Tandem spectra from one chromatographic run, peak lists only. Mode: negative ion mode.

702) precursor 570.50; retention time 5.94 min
126.91:100;252.75:22
284.74:33;284.80:28
286.74:21;286.79:12

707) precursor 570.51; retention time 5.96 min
126.91:100;130.09:15
206.87:15;235.10:20
250.76:35;284.74:34
284.80:16;284.80:16
286.74:44;330.74:21
332.74:17

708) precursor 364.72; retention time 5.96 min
126.90:80;305.20:100

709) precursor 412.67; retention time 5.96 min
126.90:100

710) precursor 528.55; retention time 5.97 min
126.90:100;161.83:33
208.88:18;240.75:26
250.75:53;252.75:87
254.75:18;286.79:30
286.80:31;288.79:50
332.75:22

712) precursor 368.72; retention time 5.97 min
126.90:100

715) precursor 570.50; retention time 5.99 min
126.91:100;240.83:11
250.76:18;252.75:16
284.74:12;284.79:28
286.79:23;332.74:17

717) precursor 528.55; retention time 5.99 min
126.90:100;238.75:31
240.75:17;250.76:42
252.75:41;288.79:34

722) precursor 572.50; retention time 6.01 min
126.90:97;284.74:41
284.80:28;286.74:27
286.80:71;330.74:42
332.74:48;364.72:17
366.72:74;368.72:47
410.67:42;412.67:100
412.71:18;414.67:53
414.71:32;570.50:26
572.50:35;572.54:28

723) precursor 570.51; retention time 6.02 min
126.90:100;248.75:15
250.75:33;252.75:22
284.74:22;284.80:20
286.74:21;286.79:16
328.74:20;330.74:20
410.67:22;412.67:13
412.70:10

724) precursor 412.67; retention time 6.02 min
126.90:100

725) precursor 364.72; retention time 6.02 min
126.90:100

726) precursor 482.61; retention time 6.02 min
126.91:100;128.22:94
312.07:87

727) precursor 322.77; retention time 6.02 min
210.98:100

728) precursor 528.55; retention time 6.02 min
106.11:13;126.90:19
159.84:11;161.83:18
194.80:11;248.76:11
250.75:34;252.75:100
254.75:13;286.80:61
288.79:23;290.79:18
330.75:18;366.72:11
368.72:24;370.71:21

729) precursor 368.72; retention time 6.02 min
209.15:100

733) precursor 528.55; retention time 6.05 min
126.90:39;159.84:12
208.89:15;240.75:11
242.84:8;248.76:9
250.75:76;252.75:100
254.75:11;284.80:7
286.79:47;288.79:44
290.79:13;332.74:12
366.72:28;368.72:44
370.71:9;487.94:7

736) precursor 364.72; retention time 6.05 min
126.91:100

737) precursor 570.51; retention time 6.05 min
126.90:100;208.88:19
284.74:67;284.80:70
286.74:47;286.79:52
328.75:17;330.74:31
364.72:52;366.72:69
410.67:70;412.67:99
412.71:28;414.67:27
414.70:19;445.64:16
570.50:28;570.55:17

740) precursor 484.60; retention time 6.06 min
126.90:100;252.75:49
400.87:43

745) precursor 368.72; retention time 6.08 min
126.90:100

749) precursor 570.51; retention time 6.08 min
126.91:100;250.75:19
284.74:49;284.80:64
286.74:41;286.80:41
320.74:14;330.74:30
332.74:13;364.72:45
366.72:68;408.67:13
410.67:55;412.67:93
412.71:34;414.67:21
414.71:16;570.50:28

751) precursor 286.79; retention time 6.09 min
180.82:100

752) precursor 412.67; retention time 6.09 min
353.18:100

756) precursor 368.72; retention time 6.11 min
126.91:100

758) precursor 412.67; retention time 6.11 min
126.91:100

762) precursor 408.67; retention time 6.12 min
126.91:100

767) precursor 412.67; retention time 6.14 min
126.91:100

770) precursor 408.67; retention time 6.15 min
126.91:100

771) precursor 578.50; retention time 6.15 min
126.91:52;254.75:25
286.74:30;286.79:13
288.74:40;288.79:29
320.74:15;322.74:14
332.74:17;334.74:20
368.72:39;370.72:35
414.67:100;415.67:12
416.66:58;416.71:15
576.50:32;576.54:24

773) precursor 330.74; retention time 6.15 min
126.90:100

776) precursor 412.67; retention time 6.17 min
126.90:100

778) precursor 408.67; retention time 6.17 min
126.91:100

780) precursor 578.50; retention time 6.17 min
126.90:8;159.84:2
242.83:8;252.75:52
254.75:100;286.74:2
288.74:4;290.79:3
320.74:6;322.74:7
334.74:6;416.66:3

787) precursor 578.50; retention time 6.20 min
240.83:2;242.83:4
252.75:56;254.75:100
255.75:2;320.74:3
322.74:6

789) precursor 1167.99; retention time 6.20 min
250.75:7;252.75:5
316.74:6;318.74:13
320.74:15;568.51:12
570.50:64;571.51:4
572.50:100;573.50:7
574.50:48;576.50:13
672.41:9;674.41:21
676.41:19;678.41:4
1165.99:16;1167.99:30

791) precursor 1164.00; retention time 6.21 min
248.76:6;250.75:5
252.75:6;316.75:7
318.74:16;320.74:9
566.51:8;568.51:50
570.51:100;571.51:5
572.50:76;574.50:13
670.41:6;672.41:21
674.41:21;676.41:8
1162.00:9;1163.99:26

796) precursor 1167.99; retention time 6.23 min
182.83:5;250.75:6
252.75:6;318.74:13
320.74:12;568.51:15
570.51:61;571.51:5
572.50:100;574.50:63
576.50:14;672.41:9
674.41:18;676.41:15
678.41:9;1165.94:4
1166.00:24;1167.99:26

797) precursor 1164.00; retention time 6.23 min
248.76:11;316.74:6
318.74:17;320.74:10
322.74:3;566.51:7
568.51:41;569.51:4
570.51:100;571.51:7
572.50:71;574.50:18
670.41:6;672.41:15
674.41:19;676.41:5
1162.00:10;1163.99:27

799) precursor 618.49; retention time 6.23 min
126.90:45;240.83:12
248.75:14;250.75:83
252.75:69;254.75:13
286.82:5;296.74:24
298.74:100;300.74:28
318.74:14;320.74:12
366.73:9

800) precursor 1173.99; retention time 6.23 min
252.75:12;254.75:11
318.74:15;320.74:46
535.33:10;570.51:19
572.50:51;573.51:12
574.50:100;575.50:20
576.50:71;578.50:35
676.41:16;678.41:22
680.41:11;682.39:14
1171.99:40;1173.99:22

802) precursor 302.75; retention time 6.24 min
250.75:100

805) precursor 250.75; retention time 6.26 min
251.13:100

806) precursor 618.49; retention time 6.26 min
126.91:57;240.83:13
242.83:5;248.75:25
250.75:100;251.76:4
252.75:75;254.75:10
296.74:31;298.74:74
300.74:25;316.74:5
318.74:22;320.74:17
366.73:3;368.73:4

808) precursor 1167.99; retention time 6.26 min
182.82:11;250.76:6
316.75:6;318.74:18
318.74:18;320.74:16
568.51:17;570.50:76
571.51:7;572.50:100
574.50:75;576.50:16
672.41:7;672.42:6
674.41:18;676.41:19
1166.00:32;1167.99:39

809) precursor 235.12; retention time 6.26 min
177.09:100;235.12:50

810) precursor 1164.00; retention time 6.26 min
250.75:11;316.74:11
316.75:10;318.74:20
566.51:9;568.51:67
570.51:100;571.51:10
572.51:77;574.50:17
670.42:18;672.41:29
674.41:26;676.40:16
939.40:9;1006.77:8
1161.99:11;1164.00:61

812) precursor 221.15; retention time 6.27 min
221.16:100

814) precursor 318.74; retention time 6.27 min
277.63:100

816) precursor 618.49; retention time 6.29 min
126.91:54;240.83:8
248.76:20;249.76:4
250.75:100;252.75:83
254.75:6;296.74:38
298.74:70;300.74:29
316.75:5;318.74:10
318.75:8;320.74:12
366.73:6

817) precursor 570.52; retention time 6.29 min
238.84:3;240.83:4
248.76:31;250.75:100
252.75:51;254.75:4
316.75:2;318.74:6
320.74:3

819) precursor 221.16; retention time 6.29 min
220.15:39;221.15:100

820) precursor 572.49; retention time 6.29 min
238.84:6;240.83:13
242.83:7;248.76:20
250.75:96;252.75:100
254.75:18;316.75:15
318.74:70;319.75:4
320.74:72;321.75:4
322.74:18;412.67:4
414.67:3;570.51:8
572.50:11

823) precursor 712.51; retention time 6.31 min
126.91:100;250.76:35
536.64:36;712.52:97

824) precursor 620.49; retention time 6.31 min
126.91:37;240.84:14
242.83:8;248.76:9
250.75:61;252.75:100
254.75:19;296.74:19
298.74:67;300.74:23
316.75:7;320.74:15

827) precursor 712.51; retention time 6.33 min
116.93:73;126.91:100
370.73:38;710.51:60
712.50:64

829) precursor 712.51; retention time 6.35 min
126.90:95;250.76:50
712.51:100

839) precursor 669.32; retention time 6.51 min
118.90:21;126.91:29
669.31:100

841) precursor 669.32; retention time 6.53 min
126.91:81;314.82:33
669.31:100

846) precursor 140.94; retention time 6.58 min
100.98:100

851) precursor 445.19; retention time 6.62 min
126.90:100;358.28:43

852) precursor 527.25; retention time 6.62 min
126.91:37;527.25:100

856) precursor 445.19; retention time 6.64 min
126.90:100;366.17:93

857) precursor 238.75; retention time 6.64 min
223.03:100;238.75:84

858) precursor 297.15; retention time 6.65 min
183.01:19;297.15:100

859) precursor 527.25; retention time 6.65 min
126.91:36;527.25:100

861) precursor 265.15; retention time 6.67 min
100.97:18;265.15:100

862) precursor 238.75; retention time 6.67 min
221.07:53;238.76:100

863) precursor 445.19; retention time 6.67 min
262.14:100

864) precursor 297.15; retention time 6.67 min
183.01:24;297.15:100

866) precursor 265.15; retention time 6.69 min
265.15:100

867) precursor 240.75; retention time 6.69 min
240.75:100

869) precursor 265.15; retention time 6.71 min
265.15:100

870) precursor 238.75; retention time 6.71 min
222.07:100;238.76:58

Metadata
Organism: Asparagopsis taxiformis
Acquired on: Bruker timsTOF
Study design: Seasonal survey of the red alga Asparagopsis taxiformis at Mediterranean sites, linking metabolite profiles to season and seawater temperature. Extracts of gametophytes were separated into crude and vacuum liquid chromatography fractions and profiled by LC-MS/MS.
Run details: extract: crude extract; time: Summer; sampling year: 2022; material: gametophyte thalli
Project: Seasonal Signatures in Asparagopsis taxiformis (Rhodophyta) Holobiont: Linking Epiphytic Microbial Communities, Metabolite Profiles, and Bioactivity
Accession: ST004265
